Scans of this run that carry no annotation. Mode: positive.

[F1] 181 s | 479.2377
strong (>30%): 276.1499 430.4321 479.2444
medium (5-30%): 210.0607 214.1335 261.1210 267.0384 292.9015 382.8564 394.9548 412.8884 450.9896 462.8372 476.7397

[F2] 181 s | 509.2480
strong (>30%): 507.4983 509.2555
medium (5-30%): 226.9825 229.9453 314.9873 331.1963 371.8796 404.4860 417.0570 433.9337 442.5102 480.8683 491.1176 507.4546

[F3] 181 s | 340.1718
strong (>30%): 111.0524 112.9824 199.0067 210.1104 215.0745 221.0975 227.0732 231.0731 233.9035 240.0770 245.0235 297.0978 329.6824 338.1638

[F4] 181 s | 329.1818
strong (>30%): 89.0566 133.0852 144.0772 177.1103 188.1034 217.0750 259.1170 283.1847 311.1898 311.9896 321.1114 327.1997
medium (5-30%): 305.0508 318.6920

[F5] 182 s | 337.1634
strong (>30%): 337.1677
medium (5-30%): 89.0577 133.0843 144.0794 174.0724 192.0793 221.1311 232.1206 240.0779 306.1034 315.1604 318.1972 319.7086 329.1811

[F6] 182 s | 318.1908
strong (>30%): 89.0599 107.0675 133.0862 177.1105 211.0603 224.0655 240.0780 297.0919 298.0949
medium (5-30%): 87.0500 231.0717 261.0886 267.0888 301.1018

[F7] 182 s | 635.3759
strong (>30%): 131.0678 133.0823 177.1083 217.0520 221.1392 247.1535 283.1671 384.3674 397.2458 432.8768 434.1505 468.3178 577.2448 591.3606

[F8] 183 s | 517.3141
strong (>30%): 103.0752 147.1038 177.1118 321.9297 517.3173
medium (5-30%): 89.0859 103.1240 133.0868 134.0961 178.1090 253.1693 388.8876 408.1944 507.5228

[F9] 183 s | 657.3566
strong (>30%): 156.9758 185.1208 211.0633 268.1425 346.1112 355.8836 377.0138 389.1550 419.0851 420.9258 471.2729 485.6691 512.7324 574.7982

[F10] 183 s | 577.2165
strong (>30%): 151.0358 214.9212 432.4875 435.3638 443.9828 459.9966 487.8209 511.1248 530.6205 571.2979 575.2176 577.2226
medium (5-30%): 130.0446 545.1956

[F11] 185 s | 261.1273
strong (>30%): 261.1296
medium (5-30%): 227.0521 238.9745
weak (<5%): 172.0660 178.9652 190.1185 202.0131 203.0554 220.9394 245.0645 250.0486

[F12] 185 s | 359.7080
strong (>30%): 89.0591 133.0839 166.0887 177.1106 189.0431 277.0965 337.1709 351.1985
medium (5-30%): 131.0749 188.1026 210.1159 221.1367 283.1796 321.1323

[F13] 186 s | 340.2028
strong (>30%): 89.0581 102.0682 113.0471 133.0859 164.1056 177.1129 179.0914 207.0888 325.1496
medium (5-30%): 295.8811 325.9550 327.1316 327.1985 338.1716

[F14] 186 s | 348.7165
strong (>30%): 89.0583 103.0357 133.0827 135.1027 178.0968 185.0403 197.1172 199.1275 239.1546 254.8700 285.1740 304.2049 334.7091 347.0206

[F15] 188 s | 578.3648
strong (>30%): 103.0733 133.0840 445.1833 561.3465
medium (5-30%): 147.1040 235.1547 254.8731 318.8870 350.8760 428.8620 466.0679 498.4846 541.3072 562.3546

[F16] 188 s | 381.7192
strong (>30%): 89.0602 133.0847 177.1114 373.2109
medium (5-30%): 90.0663 166.0891 188.1009 189.0432 232.1288 233.0676 254.1418 277.0949 359.1804 373.7198

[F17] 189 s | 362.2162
strong (>30%): 89.0595 133.0851 177.1118
medium (5-30%): 107.0666 151.0966 155.0966 164.1029 175.0963 199.1219 219.1273 221.1380 239.1461 283.1835 327.2016

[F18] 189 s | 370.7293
strong (>30%): 89.0594 133.0856 177.1102
medium (5-30%): 131.0696 166.0875 175.0937 178.1155 199.1235 221.1408 243.1492 283.1708 309.1983 362.2131 362.7199

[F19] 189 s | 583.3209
strong (>30%): 356.8318 361.1457 371.8781 382.8821 410.8630 418.8705 451.1798 461.4094 463.7774 479.2387 530.7606 533.2612 580.9400 581.3732

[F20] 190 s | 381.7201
strong (>30%): 89.0588 133.0876
medium (5-30%): 131.0753 157.0831 175.0895 177.1110 178.1117 231.0888 251.0782 254.1469 283.1909 310.9243 350.1756 359.1752

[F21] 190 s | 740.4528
strong (>30%): 133.0857 157.0810 220.1443 325.0360 418.9374 477.8725 479.8011 570.7378 581.9335 586.3495 664.3522 668.7115 723.4596 724.4335

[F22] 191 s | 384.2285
strong (>30%): 89.0595 133.0854 177.1113
medium (5-30%): 90.0635 102.0664 107.0738 131.0698 146.0926 164.1022 221.1364 283.1741 284.1771 309.1901 327.1973

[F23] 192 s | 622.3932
strong (>30%): 622.4011
medium (5-30%): 103.0738 323.8522 605.3801 606.3765
weak (<5%): 147.1020 221.1341 269.9484 353.0539 392.0985 395.9424 501.8968 564.7953 565.9301

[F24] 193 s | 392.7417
strong (>30%): 89.0589 133.0847 177.1117
medium (5-30%): 134.0900 134.1008 178.1164 219.0897 221.1373 254.1410 261.1678 265.1633 283.1759 309.1924 384.7378

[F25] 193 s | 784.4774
strong (>30%): 784.4852
medium (5-30%): 133.0843 157.0476 177.1064 233.0543 444.2526 469.8052 503.1962 506.0715 683.1653 694.6581 767.4904 768.4718 781.2796

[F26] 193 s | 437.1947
strong (>30%): 207.0519 339.3697 361.1633 361.3749 370.6792 409.8964 414.1948 414.7024
medium (5-30%): 179.0944 259.0842 323.1306 329.9276 347.1539 392.6701

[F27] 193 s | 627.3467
strong (>30%): 109.0663 158.1441 165.0730 243.1657 253.1326 417.1789 431.1060 434.8798 446.0161 472.2686 555.5764 595.0837 595.2802 623.4050

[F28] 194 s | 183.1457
strong (>30%): 156.1359 183.1481
medium (5-30%): 100.0747 156.1674 159.9684 177.9797
weak (<5%): 88.9303 97.9689 138.9558 141.0602 155.9560 162.0009 166.9565 178.9976

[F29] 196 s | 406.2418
strong (>30%): 89.0595 133.0854 177.1107
medium (5-30%): 195.1183 221.1393 239.1480 283.1789 284.1741 327.1980
weak (<5%): 80.0549 133.1373 233.2856 243.1490 266.1657

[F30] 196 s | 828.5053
strong (>30%): 828.5109
medium (5-30%): 133.0853 177.1091 586.8594 811.4800
weak (<5%): 131.0701 175.0957 402.8991 549.1503 617.4393 723.3814 767.3452 812.5124 813.4990

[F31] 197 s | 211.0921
strong (>30%): 105.0339 149.0602
medium (5-30%): 89.0582 97.1048 150.0603 152.9580 175.0984 189.0774 193.1228 195.1267 198.0573
weak (<5%): 149.1062 170.0788 194.1406

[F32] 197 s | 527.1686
strong (>30%): 181.0489
medium (5-30%): 109.0260 185.0788 199.0618 247.9360 283.0136 293.1064 324.8915 325.0874 343.1017 395.4650 425.0747 498.4749 498.5196

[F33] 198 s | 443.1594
strong (>30%): 89.0587 133.0856 177.1107 428.2618
medium (5-30%): 166.0879 178.1128 199.1229 221.1348 233.0758 265.1611 397.2442 436.7717 437.2776 443.1632

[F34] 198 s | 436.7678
strong (>30%): 89.0599 133.0854 177.1110 221.1386
medium (5-30%): 131.0709 166.0906 175.0960 188.1024 199.1236 210.1155 232.1279 239.1475 283.1716 428.2595

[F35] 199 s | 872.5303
strong (>30%): 872.5397
medium (5-30%): 87.0445 89.0629 117.0882 133.0858 177.1110 177.1514 221.1304 274.1109 531.7321 556.9656 599.3660 638.6859 670.0394

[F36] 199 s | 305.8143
strong (>30%): 132.0950 152.0532 191.1624 196.0981 204.1729 211.0661 218.0992 221.0654 233.0694 251.0681 262.1272 275.0757 284.1409 290.1897

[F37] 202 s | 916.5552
strong (>30%): 89.0591 117.0904 131.0667 133.0828 202.1169 259.0962 299.1694 342.9217 507.1245 565.9512 620.7123 677.9589 789.9853 899.5622

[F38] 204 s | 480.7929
strong (>30%): 89.0595 133.0856 177.1109
medium (5-30%): 117.0881 166.0884 188.1010 199.1238 221.1361 239.1475 243.1492 254.1409 283.1726 327.2019 472.2855

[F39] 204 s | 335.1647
strong (>30%): 333.0599
medium (5-30%): 152.0705 174.1321 177.1145 189.0399 193.0690 218.0967 227.1037 233.0654 240.1086 251.0809 277.0847 293.1391 306.1654

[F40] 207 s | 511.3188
strong (>30%): 133.0874 177.1125 505.2936
medium (5-30%): 89.0587 102.0696 117.0888 179.0721 251.0897 261.1264 298.1854 425.7154 460.3947 491.7646 505.8038

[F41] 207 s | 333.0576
strong (>30%): 333.0587
medium (5-30%): 181.0120 198.0795 217.1219 223.0692 258.0771 263.1768 278.9073 289.1489 294.9188 307.1420 323.0670 330.9344 331.2131

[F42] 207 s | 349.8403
strong (>30%): 89.0627 107.0703 126.0434 133.0874 164.1068 177.1112 177.1536 216.1015 232.9361 239.1459 243.8692 284.8494 287.0525 330.8732

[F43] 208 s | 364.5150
strong (>30%): 89.0601 133.0854 196.0843 207.0517 218.0996 233.0670 240.1105 251.0803 262.1229 277.0932 321.1191
medium (5-30%): 177.1162 271.1306 303.1081

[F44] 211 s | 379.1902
strong (>30%): 89.0596 133.0856 177.1108 189.0416 196.0859 233.0702 251.0760 262.1267 271.1281 277.0934 321.1201
medium (5-30%): 134.0887 207.0510 221.1395

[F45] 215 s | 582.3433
strong (>30%): 89.0591 133.0850 177.1107
medium (5-30%): 87.0419 134.0851 164.1018 175.0939 199.1236 221.1370 265.1632 283.1714 327.1992 371.2245 582.3511

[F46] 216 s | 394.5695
strong (>30%): 89.0567 133.0848 134.0889 177.1129 221.1385
medium (5-30%): 90.0645 131.0694 155.1012 164.1029 168.1076 199.0956 199.1283 275.0280 349.1965

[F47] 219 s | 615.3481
strong (>30%): 89.0592 112.0854 127.1275 133.0857 177.1158 232.1363 309.1588 387.8411 416.2665 443.8967 502.8340 519.8736 526.6104 578.4875

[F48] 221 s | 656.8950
strong (>30%): 133.0847 177.1136
medium (5-30%): 89.0603 90.0632 117.0931 124.0788 134.0897 175.0995 243.1219 309.1881 327.1991 397.2400 484.3769 494.8261

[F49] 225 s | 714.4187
strong (>30%): 89.0587 133.0851 177.1091
medium (5-30%): 87.0400 175.0999 179.1307 221.1362 243.1583 265.1668 283.1733 327.1990 415.2555 459.2697 485.2956

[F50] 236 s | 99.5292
strong (>30%): 79.0177 99.5329

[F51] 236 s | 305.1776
strong (>30%): 245.1498
medium (5-30%): 219.9172 246.1504 305.1790
weak (<5%): 85.0280 137.0562 167.0035 250.9090 255.8581 269.1635 271.0667 285.2708 290.0504 293.9208

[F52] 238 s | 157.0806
strong (>30%): 111.0824

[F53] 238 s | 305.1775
strong (>30%): 245.1497
medium (5-30%): 235.9803 237.0635 241.0835 246.1535
weak (<5%): 110.0748 155.0214 247.0679 251.9349

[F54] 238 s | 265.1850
strong (>30%): 153.0986 156.0783 187.1440 222.1727
medium (5-30%): 83.0892 99.0532 110.0934 111.0978 188.1489 214.9241 215.9014 221.0073 223.1838 235.0716

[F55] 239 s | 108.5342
strong (>30%): 79.0243 89.9617 90.9458 97.0260 100.0292 105.0130
medium (5-30%): 88.0187 92.0096 96.0105

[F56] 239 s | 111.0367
strong (>30%): 87.0067 88.0236 96.0086 100.0320

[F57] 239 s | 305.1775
strong (>30%): 245.1503
medium (5-30%): 95.0479 137.0592 193.0538 248.9328 255.8737 260.9277 263.9150 264.9217 287.1711

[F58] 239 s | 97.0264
strong (>30%): 97.0066

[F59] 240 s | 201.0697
strong (>30%): 201.0705
medium (5-30%): 140.0839 159.9691 176.9809 177.9798
weak (<5%): 148.9787

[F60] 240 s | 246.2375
strong (>30%): 88.0747 103.0934 106.0446 174.9532 211.9774 218.9497 228.2242
medium (5-30%): 228.0904

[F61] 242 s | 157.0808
strong (>30%): 157.0834
medium (5-30%): 115.9595 142.9810
weak (<5%): 133.9782

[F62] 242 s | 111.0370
strong (>30%): 87.0020 88.0219 100.0332 109.0297

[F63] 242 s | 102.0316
strong (>30%): 79.0169 88.0234 97.0288
medium (5-30%): 85.0292

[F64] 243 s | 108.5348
strong (>30%): 98.5074 99.5300
medium (5-30%): 97.0257 97.5167 108.5333

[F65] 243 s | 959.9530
strong (>30%): 230.1545 345.1793 434.2912 499.2747 536.6663 649.1896 678.6982 725.1946 820.7563 833.2929 850.7786 852.7375 956.5362 959.9668

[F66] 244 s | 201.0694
strong (>30%): 109.1001 111.0771 133.0973 136.0359 176.9762
medium (5-30%): 183.0317

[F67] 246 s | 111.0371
strong (>30%): 79.0171 87.0600 88.0043 88.0612
medium (5-30%): 93.8584 98.9706

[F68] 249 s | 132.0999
strong (>30%): 113.9632
medium (5-30%): 112.9897 132.1033

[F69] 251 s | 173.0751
strong (>30%): 173.0758
medium (5-30%): 133.9843 143.4841 167.9518

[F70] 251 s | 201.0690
strong (>30%): 201.0724
medium (5-30%): 119.0601 184.0950
weak (<5%): 156.9858 176.8012

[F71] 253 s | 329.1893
strong (>30%): 329.1900
medium (5-30%): 145.1020 169.1229 207.0494 215.0563 237.0354 252.9547 263.0559 272.0974 290.9671 294.8965 294.9301 302.1045 312.9290

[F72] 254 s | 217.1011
strong (>30%): 217.1044
medium (5-30%): 165.1244 195.0122 212.9264
weak (<5%): 197.9881

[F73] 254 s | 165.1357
strong (>30%): 96.0857 111.1175 138.1272 154.0336
medium (5-30%): 120.9783 121.1060 124.0841 162.0060
weak (<5%): 139.1319

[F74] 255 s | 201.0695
strong (>30%): 201.0715
medium (5-30%): 112.1076 131.9606 134.9828 138.1270 159.9706 182.0276 183.0013 183.1660 184.1499 184.9640 185.0142

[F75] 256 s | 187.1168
strong (>30%): 187.1196
medium (5-30%): 143.0047 168.1033 182.0093
weak (<5%): 97.9610 146.0254 170.9526

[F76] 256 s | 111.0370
strong (>30%): 87.9489 88.0224 92.9457 96.0054 97.0294 98.9518 99.0122

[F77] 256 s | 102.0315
strong (>30%): 79.0186 88.0243 97.0279
medium (5-30%): 84.9621 91.0268 98.0309

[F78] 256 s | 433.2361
strong (>30%): 227.1266 245.1375 415.2316
medium (5-30%): 125.0944 161.0603 171.1032 189.1097 228.1300 246.1384 282.8445 383.2200 397.2173 415.4820 416.2355

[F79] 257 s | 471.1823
strong (>30%): 124.0782 227.0532 231.1091 245.0740 263.0806 301.0943 302.0952 460.8591 468.2824
medium (5-30%): 283.0849 291.1069 357.1426 361.1813 426.2059

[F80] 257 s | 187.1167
strong (>30%): 187.1202
medium (5-30%): 100.9894 134.9442 139.0520 163.1219 171.1341 174.0863 174.9582
weak (<5%): 165.0951 170.9683

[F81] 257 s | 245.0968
strong (>30%): 245.0987
medium (5-30%): 95.0839 105.0107 187.0314 187.1178 210.1559 226.1642 227.1108
weak (<5%): 95.0512

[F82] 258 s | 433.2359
strong (>30%): 227.1274 245.1337 415.2337
medium (5-30%): 109.1026 117.0672 173.9635 189.0364 189.1070 302.9059 327.2031 342.8917 343.8906 357.8556 397.2215

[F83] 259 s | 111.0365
strong (>30%): 87.0030 88.0230 96.0082 97.0308
medium (5-30%): 79.0153 89.0181 97.0837 99.0122 99.0242 102.0342 105.9075

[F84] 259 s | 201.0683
strong (>30%): 159.9689 175.9415
medium (5-30%): 156.1661 178.9526

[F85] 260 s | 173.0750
strong (>30%): 173.0775
medium (5-30%): 119.9633 120.9763 130.0394 133.9792 143.0717 154.9678 156.9738
weak (<5%): 131.9270 131.9527

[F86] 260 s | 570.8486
strong (>30%): 103.0762 117.0902 131.1171 133.0986 147.0980 177.1189 268.1569 341.0980 428.8408 481.2830 504.1295 537.2892 568.3130 570.8528

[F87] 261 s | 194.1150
strong (>30%): 174.9758 176.9783
medium (5-30%): 131.0732 133.0853 135.0437 140.9554 158.9670 175.9674 194.1176

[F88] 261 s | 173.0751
strong (>30%): 173.0753
medium (5-30%): 130.0587
weak (<5%): 163.9598

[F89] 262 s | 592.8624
strong (>30%): 89.0633 103.0782 117.1012 192.0989 205.1395 329.8943 428.5222 428.8109 471.7589 479.2219 507.5686 530.1436 543.3264 575.6088

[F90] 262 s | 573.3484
strong (>30%): 103.0740 117.0900 121.0844 239.1499 286.9346 293.8575 330.3695 333.3475 394.2113 398.8513 442.8305 448.8754 510.9982 524.2910

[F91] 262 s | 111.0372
strong (>30%): 74.9733 79.0175 88.0210 90.0069 97.0310 99.0142 100.0287
medium (5-30%): 95.9227

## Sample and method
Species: Homo sapiens
Instrument: maXis
Study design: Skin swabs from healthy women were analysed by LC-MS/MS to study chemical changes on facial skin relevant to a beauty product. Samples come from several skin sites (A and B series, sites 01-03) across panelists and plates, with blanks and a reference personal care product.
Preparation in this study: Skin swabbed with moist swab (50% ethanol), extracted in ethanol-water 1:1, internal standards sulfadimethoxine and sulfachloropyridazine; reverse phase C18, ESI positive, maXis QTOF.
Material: facial skin swab
Method: C18 reverse phase, ESI positive, maXis
Clinical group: healthy
Extract: ethanol-water 1:1
Dataset: Shiseido skin samples
